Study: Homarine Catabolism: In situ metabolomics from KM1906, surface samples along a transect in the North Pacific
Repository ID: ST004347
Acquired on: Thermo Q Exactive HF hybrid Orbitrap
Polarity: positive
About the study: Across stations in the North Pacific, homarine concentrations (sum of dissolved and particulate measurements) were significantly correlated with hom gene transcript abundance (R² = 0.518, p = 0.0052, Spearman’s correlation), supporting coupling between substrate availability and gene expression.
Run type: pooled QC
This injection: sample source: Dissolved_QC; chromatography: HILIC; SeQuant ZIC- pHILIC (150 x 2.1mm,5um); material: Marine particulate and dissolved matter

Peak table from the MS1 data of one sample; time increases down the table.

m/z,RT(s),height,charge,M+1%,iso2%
243.207,1140,1.8e4,-,-,-
473.898,1141,3.2e4,-,-,-
340.268,1141,2.3e4,-,-,-
178.123,1141,2.0e4,-,-,-
416.862,1141,2.0e4,-,-,-
170.154,1141,1.9e4,-,-,-
384.403,1141,1.9e4,-,-,-
280.163,1141,1.8e4,-,-,-
195.138,1141,1.8e4,-,-,-
356.280,1142,2.4e4,-,-,-
173.958,1142,2.1e4,-,-,-
355.369,1142,1.8e4,-,-,-
591.923,1144,2.0e4,-,-,-
196.013,1145,2.5e4,-,-,-
116.972,1146,4.2e4,-,-,-
188.958,1146,2.1e4,-,-,-
191.968,1147,2.5e4,-,-,-
340.348,1147,1.9e4,-,-,-
129.091,1147,1.8e4,-,-,-
202.964,1148,5.5e4,-,-,-
224.946,1148,3.2e4,-,-,-
193.159,1148,1.9e4,-,-,-
297.049,1149,2.1e4,-,-,-
412.889,1150,2.7e4,-,-,-
249.961,1151,3.2e4,-,-,-
179.990,1151,2.0e4,-,-,-
314.147,1151,2.0e4,-,-,-
125.091,1152,1.9e4,-,-,-
188.948,1153,6.2e4,-,-,-
89.080,1153,2.3e4,-,-,-
189.114,1153,1.8e4,-,-,-
419.316,1154,1.9e4,-,-,-
102.067,1154,1.8e4,-,-,-
132.066,1156,1.8e4,-,-,-
90.056,1157,2.0e4,-,-,-
240.142,1158,2.0e4,-,-,-
200.201,1160,2.0e4,-,-,-
141.139,1160,1.8e4,-,-,-
230.175,1161,2.6e4,-,-,-
362.929,1162,3.3e4,-,-,-
178.058,1162,2.1e4,-,-,-
234.134,1162,2.0e4,-,-,-
476.892,1163,2.5e4,-,-,-
383.877,1163,2.5e4,-,-,-
205.086,1165,2.3e4,-,-,-
210.029,1165,2.1e4,-,-,-
477.869,1165,2.0e4,-,-,-
297.960,1165,1.9e4,-,-,-
119.086,1165,1.8e4,-,-,-
249.185,1167,1.8e4,-,-,-
127.112,1167,2.2e4,-,-,-
113.060,1167,2.1e4,-,-,-
60.058,1168,7.1e4,-,-,-
536.166,1169,2.6e4,-,-,-
183.018,1170,1.9e4,-,-,-
522.873,1171,2.4e4,-,-,-
172.097,1171,1.9e4,-,-,-
186.149,1171,1.8e4,-,-,-
316.285,1172,2.3e4,-,-,-
180.045,1172,2.1e4,-,-,-
122.060,1172,2.0e4,-,-,-
245.194,1172,1.9e4,-,-,-
152.057,1173,2.9e4,-,-,-
102.014,1173,2.1e4,-,-,-
124.097,1177,1.8e4,-,-,-
100.087,1180,2.1e4,-,-,-
292.014,1181,2.0e4,-,-,-
122.007,1181,1.9e4,-,-,-
674.856,1181,1.8e4,-,-,-
295.973,1182,1.9e4,-,-,-
261.121,1182,3.5e4,-,-,-
356.280,1182,2.1e4,-,-,-
395.920,1183,7.1e4,-,-,-
313.983,1183,6.4e4,-,-,-
120.056,1183,4.4e4,-,-,-
96.056,1183,4.1e4,-,-,-
159.022,1183,3.1e4,-,-,-
197.154,1183,2.7e4,-,-,-
86.097,1183,2.6e4,-,-,-
108.081,1183,2.6e4,-,-,-
97.051,1183,2.4e4,-,-,-
116.002,1183,2.0e4,-,-,-
135.117,1183,1.9e4,-,-,-
125.082,1184,2.2e4,-,-,-
112.087,1184,2.1e4,-,-,-
117.066,1184,1.8e4,-,-,-
93.041,1185,2.0e4,-,-,-
89.080,1186,2.3e4,-,-,-
462.147,1186,1.9e4,-,-,-
70.041,1187,2.4e4,-,-,-
129.091,1187,2.1e4,-,-,-
506.854,1187,1.8e4,-,-,-
103.087,1188,2.5e4,-,-,-
365.106,1189,2.1e4,-,-,-
547.916,1189,2.0e4,-,-,-
295.973,1189,1.9e4,-,-,-
75.094,1189,1.9e4,-,-,-
149.117,1190,2.3e4,-,-,-
72.045,1190,2.2e4,-,-,-
124.040,1190,2.1e4,-,-,-
